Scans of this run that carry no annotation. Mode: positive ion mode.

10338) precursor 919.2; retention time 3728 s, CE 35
287.0 999
288.1 271
576.5 14
788.9 14

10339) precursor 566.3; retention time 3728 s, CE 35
178.8 29
259.3 18
267.0 14
269.1 24
274.4 27
288.3 20
308.1 22
316.1 22
334.3 22
344.1 14
391.4 18
401.2 68
402.3 38
404.3 37
419.2 999
428.0 13
437.2 352
490.8 23
491.4 89
507.3 15
548.2 215
549.1 29

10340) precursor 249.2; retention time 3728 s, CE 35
100.9 65
114.4 55
115.0 267
116.9 141
132.9 12
137.0 19
173.0 999
174.9 117
176.9 19
189.0 20
191.1 12
193.1 22
203.1 50
205.1 14
207.1 19
208.1 41
213.2 32
219.1 29
221.1 43
231.0 215
232.0 42
240.4 12

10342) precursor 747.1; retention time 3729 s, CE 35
287.2 258
288.8 309
290.0 123
331.2 86
413.5 198
415.0 188
461.8 152
481.2 156
527.4 74
538.7 54
556.8 78
609.5 78
614.4 152
655.2 43
661.3 95
668.2 92
684.5 92
689.4 107
709.1 100
711.2 192
728.7 999
729.6 468

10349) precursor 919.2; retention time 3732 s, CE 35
287.0 999

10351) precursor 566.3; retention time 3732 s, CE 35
218.0 13
273.4 16
298.1 15
316.1 38
317.2 17
334.1 13
370.2 19
373.2 18
401.3 27
404.2 33
419.3 999
437.2 238
473.3 39
485.1 14
491.2 147
502.6 17
505.0 24
506.0 24
520.0 31
547.4 28
548.3 261
549.2 35

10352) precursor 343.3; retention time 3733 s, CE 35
136.9 10
210.9 11
286.0 11
301.1 11
307.2 52
325.3 999
326.2 13

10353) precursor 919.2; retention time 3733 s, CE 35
260.2 19
287.2 999
288.1 699
289.1 146
327.3 39
480.7 28
513.3 13
581.8 51
627.4 41
677.8 14
679.6 22
683.1 34
694.2 14
875.3 22
877.1 30
905.5 30

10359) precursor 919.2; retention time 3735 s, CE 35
287.1 999

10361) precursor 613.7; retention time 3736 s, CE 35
253.7 108
301.2 98
311.4 205
323.2 235
324.1 200
325.0 128
353.4 561
379.2 132
395.3 182
421.2 206
467.4 118
481.7 147
491.0 140
492.5 148
507.0 240
554.7 304
555.7 284
577.1 309
591.6 230
595.3 999
596.2 456
613.8 659

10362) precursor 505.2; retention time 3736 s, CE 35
231.0 82
255.1 55
257.2 885
269.1 999
281.2 143
283.1 76
293.1 82
299.2 391
311.2 73
323.1 266
365.2 828
371.2 92
440.9 177
445.1 149
449.2 189
461.4 64
469.1 551
472.1 62
473.1 509
487.2 419
490.1 62
496.0 89

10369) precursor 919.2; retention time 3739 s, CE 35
287.1 999

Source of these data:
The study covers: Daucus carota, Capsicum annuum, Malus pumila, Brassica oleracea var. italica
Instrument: LTQ-FT (Thermo Fisher Scientific)
This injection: organism: Daucus carota; isolate: KDRI2022_SE62_KP004; tissue: root
Project: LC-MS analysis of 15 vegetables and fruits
